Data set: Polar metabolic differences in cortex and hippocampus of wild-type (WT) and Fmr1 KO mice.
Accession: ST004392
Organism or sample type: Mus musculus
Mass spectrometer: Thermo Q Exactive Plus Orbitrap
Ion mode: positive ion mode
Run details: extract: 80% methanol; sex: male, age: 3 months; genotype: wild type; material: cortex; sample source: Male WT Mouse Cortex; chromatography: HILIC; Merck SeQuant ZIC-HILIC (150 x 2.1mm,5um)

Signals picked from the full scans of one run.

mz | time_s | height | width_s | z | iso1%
312.129 | 234 | 1.9e5 | 24 | - | -
107.071 | 234 | 1.2e5 | 20 | - | -
159.075 | 234 | 8.3e4 | 43 | - | -
121.040 | 234 | 8.1e4 | 29 | - | -
136.076 | 234 | 6.2e4 | 30 | - | -
145.985 | 235 | 6.7e5 | 12 | - | -
159.100 | 235 | 5.5e5 | 7 | - | -
119.086 | 235 | 5.3e5 | 7 | 1 | 10
75.100 | 235 | 4.9e5 | 6 | - | -
72.081 | 235 | 3.7e5 | 64 | - | -
73.077 | 235 | 3.7e5 | 6 | - | -
172.097 | 235 | 1.9e5 | 91 | - | -
169.061 | 235 | 1.4e5 | 36 | - | -
131.162 | 235 | 1.2e5 | 43 | - | -
123.081 | 235 | 6.1e4 | 35 | - | -
268.072 | 237 | 2.5e5 | 7 | - | -
98.072 | 237 | 2.4e5 | 7 | - | -
204.123 | 237 | 1.3e5 | 53 | - | -
417.376 | 237 | 1.2e5 | 53 | - | -
175.131 | 237 | 9.9e4 | 13 | - | -
186.076 | 237 | 7.5e4 | 45 | - | -
230.248 | 238 | 1.6e5 | 49 | - | -
259.166 | 238 | 1.5e5 | 17 | - | -
171.185 | 238 | 5.4e4 | 7 | - | -
268.153 | 239 | 4.6e5 | 11 | - | -
280.162 | 239 | 1.1e5 | 19 | - | -
161.096 | 239 | 1.0e5 | 35 | - | -
119.035 | 241 | 6.5e5 | 9 | - | -
213.138 | 241 | 5.0e5 | 10 | - | -
416.373 | 241 | 4.5e5 | 235 | - | -
200.201 | 241 | 4.2e5 | 7 | - | -
119.090 | 241 | 3.8e5 | 117 | - | -
97.076 | 241 | 3.7e5 | 16 | - | -
125.107 | 241 | 3.6e5 | 6 | - | -
143.118 | 241 | 3.2e5 | 10 | - | -
94.066 | 241 | 2.8e5 | 9 | - | -
200.184 | 241 | 2.6e5 | 22 | - | -
112.095 | 241 | 2.5e5 | 7 | - | -
169.133 | 241 | 2.2e5 | 16 | - | -
180.088 | 241 | 1.4e5 | 29 | - | -
373.080 | 241 | 1.4e5 | 27 | - | -
120.102 | 241 | 1.3e5 | 23 | - | -
116.107 | 241 | 1.2e5 | 58 | - | -
156.102 | 241 | 1.0e5 | 13 | - | -
136.085 | 241 | 8.7e4 | 14 | - | -
147.065 | 241 | 8.5e4 | 9 | - | -
151.087 | 241 | 7.0e4 | 20 | - | -
119.086 | 242 | 3.4e5 | 4 | - | -
100.112 | 244 | 7.1e5 | 132 | - | -
268.080 | 244 | 5.7e5 | 27 | - | -
264.268 | 244 | 3.5e5 | 22 | - | -
131.064 | 244 | 3.4e5 | 13 | - | -
115.087 | 244 | 3.1e5 | 16 | - | -
168.069 | 244 | 3.0e5 | 13 | - | -
136.067 | 244 | 2.1e5 | 6 | - | -
98.097 | 244 | 1.4e5 | 37 | - | -
119.049 | 244 | 1.4e5 | 26 | - | -
156.042 | 244 | 1.3e5 | 27 | - | -
542.189 | 244 | 1.1e5 | 23 | - | -
109.051 | 244 | 1.1e5 | 40 | - | -
88.078 | 244 | 1.1e5 | 24 | - | -
83.086 | 244 | 9.7e4 | 22 | - | -
122.060 | 244 | 8.3e4 | 43 | - | -
268.072 | 245 | 5.4e5 | 6 | - | -
91.055 | 245 | 5.2e5 | 37 | - | -
268.132 | 245 | 5.1e5 | 20 | - | -
268.055 | 245 | 4.3e5 | 17 | - | -
267.963 | 245 | 2.6e5 | 16 | - | -
269.121 | 245 | 2.6e5 | 7 | - | -
293.104 | 245 | 2.4e5 | 34 | - | -
73.028 | 245 | 1.0e5 | 24 | - | -
357.213 | 245 | 1.0e5 | 30 | - | -
119.035 | 247 | 7.0e5 | 16 | - | -
136.055 | 247 | 2.4e5 | 22 | - | -
150.112 | 247 | 2.3e5 | 17 | - | -
180.129 | 247 | 1.3e5 | 23 | - | -
128.107 | 247 | 1.1e5 | 24 | - | -
146.165 | 248 | 3.4e5 | 32 | - | -
178.072 | 248 | 1.2e5 | 33 | - | -
73.028 | 248 | 1.1e5 | 20 | - | -
167.082 | 248 | 9.6e4 | 23 | - | -
114.128 | 250 | 5.3e5 | 13 | - | -
90.092 | 250 | 4.9e5 | 6 | - | -
85.077 | 250 | 3.6e5 | 16 | - | -
129.139 | 250 | 2.7e5 | 7 | - | -
141.139 | 250 | 2.6e5 | 22 | - | -
112.087 | 250 | 1.9e5 | 23 | - | -
355.136 | 250 | 1.3e5 | 30 | - | -
128.071 | 250 | 1.3e5 | 42 | - | -
89.060 | 250 | 9.8e4 | 16 | - | -
164.056 | 250 | 9.5e4 | 10 | - | -
119.086 | 251 | 5.4e5 | 19 | - | -
271.598 | 251 | 4.0e5 | 22 | - | -
160.133 | 251 | 3.4e5 | 26 | - | -
290.086 | 251 | 3.1e5 | 22 | - | -
268.150 | 252 | 6.6e5 | 13 | - | -
543.186 | 252 | 4.1e5 | 22 | 1 | 25
268.061 | 252 | 3.9e5 | 19 | - | -
346.081 | 252 | 1.3e5 | 17 | - | -
286.957 | 252 | 1.0e5 | 19 | - | -
161.096 | 252 | 7.8e4 | 13 | - | -
268.127 | 254 | 6.0e5 | 30 | - | -
268.076 | 254 | 5.0e5 | 23 | - | -
495.200 | 254 | 3.1e5 | 29 | - | -
136.057 | 254 | 2.5e5 | 13 | - | -
170.081 | 254 | 2.3e5 | 34 | - | -
269.160 | 254 | 1.9e5 | 27 | - | -
274.165 | 254 | 1.2e5 | 43 | - | -
196.133 | 254 | 9.1e4 | 36 | - | -
179.120 | 254 | 8.2e4 | 26 | - | -
74.061 | 255 | 2.7e5 | 10 | - | -
257.113 | 255 | 1.9e5 | 23 | - | -
258.108 | 255 | 1.4e5 | 16 | - | -
213.123 | 255 | 1.1e5 | 13 | - | -
784.732 | 255 | 1.0e5 | 11 | - | -
365.207 | 255 | 9.3e4 | 62 | - | -
218.133 | 255 | 8.5e4 | 10 | - | -
71.013 | 255 | 6.1e4 | 11 | - | -
260.160 | 257 | 4.2e5 | 34 | - | -
268.140 | 257 | 2.5e5 | 11 | - | -
268.027 | 257 | 1.7e5 | 22 | - | -
269.211 | 257 | 1.2e5 | 72 | - | -
268.180 | 257 | 1.0e5 | 14 | - | -
731.606 | 257 | 7.4e4 | 13 | - | -
371.081 | 258 | 4.1e5 | 33 | - | -
73.077 | 258 | 3.1e5 | 7 | - | -
129.048 | 258 | 1.8e5 | 11 | - | -
230.138 | 258 | 1.5e5 | 43 | - | -
80.050 | 258 | 1.2e5 | 70 | - | -
279.101 | 258 | 1.1e5 | 105 | - | -
124.076 | 258 | 1.1e5 | 9 | - | -
222.116 | 258 | 7.7e4 | 16 | - | -
86.006 | 258 | 7.4e4 | 29 | - | -
172.112 | 260 | 6.1e5 | 10 | - | -
219.134 | 260 | 3.1e5 | 32 | - | -
115.087 | 260 | 2.5e5 | 9 | - | -
136.075 | 260 | 7.9e4 | 20 | - | -
920.493 | 260 | 7.9e4 | 30 | - | -
180.102 | 260 | 6.0e4 | 7 | - | -
120.102 | 260 | 5.8e4 | 19 | - | -
114.128 | 261 | 3.4e5 | 6 | - | -
444.404 | 261 | 2.1e5 | 10 | - | -
267.963 | 261 | 9.5e4 | 10 | - | -
180.138 | 261 | 7.9e4 | 14 | - | -
102.055 | 261 | 6.7e4 | 7 | - | -
112.051 | 262 | 3.9e5 | 27 | - | -
172.133 | 262 | 4.2e4 | 14 | - | -
128.954 | 264 | 1.5e5 | 30 | - | -
284.961 | 264 | 1.0e5 | 78 | - | -
92.058 | 264 | 6.8e4 | 32 | - | -
223.107 | 264 | 4.8e4 | 13 | - | -
90.055 | 265 | 4.2e5 | 16 | - | -
136.067 | 265 | 2.4e5 | 20 | - | -
162.112 | 265 | 1.9e5 | 22 | - | -
268.057 | 265 | 1.7e5 | 10 | - | -
126.055 | 265 | 6.4e4 | 27 | - | -
193.122 | 265 | 5.7e4 | 14 | - | -
76.022 | 265 | 4.5e4 | 14 | - | -
88.022 | 267 | 5.7e5 | 191 | - | -
279.093 | 267 | 5.0e5 | 6 | - | -
105.954 | 267 | 3.9e5 | 7 | - | -
224.914 | 267 | 3.8e5 | 6 | - | -
172.112 | 267 | 3.0e5 | 7 | - | -
134.027 | 267 | 2.9e5 | 17 | - | -
168.069 | 267 | 2.4e5 | 6 | - | -
531.532 | 267 | 1.8e5 | 10 | - | -
264.268 | 267 | 1.7e5 | 10 | - | -
548.540 | 267 | 1.7e5 | 22 | - | -
148.043 | 267 | 1.7e5 | 32 | - | -
256.263 | 267 | 9.7e4 | 35 | - | -
114.055 | 267 | 8.9e4 | 27 | - | -
245.118 | 267 | 8.4e4 | 20 | - | -
168.065 | 267 | 8.1e4 | 45 | - | -
113.071 | 267 | 7.5e4 | 16 | - | -
83.050 | 267 | 6.6e4 | 17 | - | -
227.102 | 267 | 6.3e4 | 29 | - | -
566.549 | 267 | 6.1e4 | 10 | - | -
126.066 | 268 | 4.5e5 | 20 | - | -
86.060 | 268 | 4.4e5 | 45 | - | -
243.185 | 268 | 2.2e5 | 6 | - | -
220.127 | 268 | 2.0e5 | 25 | - | -
278.247 | 268 | 4.2e4 | 12 | - | -
152.057 | 270 | 7.2e4 | 27 | - | -
271.092 | 271 | 1.5e5 | 19 | - | -
220.103 | 271 | 1.3e5 | 32 | - | -
174.112 | 271 | 9.3e4 | 29 | - | -
310.176 | 271 | 8.4e4 | 76 | - | -
175.131 | 271 | 5.6e4 | 17 | - | -
246.114 | 273 | 3.4e5 | 24 | - | -
157.170 | 273 | 2.4e5 | 53 | - | -
220.109 | 273 | 2.3e5 | 29 | - | -
324.091 | 273 | 1.9e5 | 24 | - | -
313.176 | 273 | 9.7e4 | 14 | - | -
100.040 | 273 | 9.6e4 | 29 | - | -
159.065 | 273 | 9.3e4 | 29 | - | -
128.107 | 273 | 9.2e4 | 60 | - | -
323.095 | 273 | 5.7e4 | 7 | - | -
253.216 | 273 | 5.5e4 | 6 | - | -
176.038 | 274 | 3.1e5 | 32 | - | -
142.086 | 274 | 1.0e5 | 63 | - | -
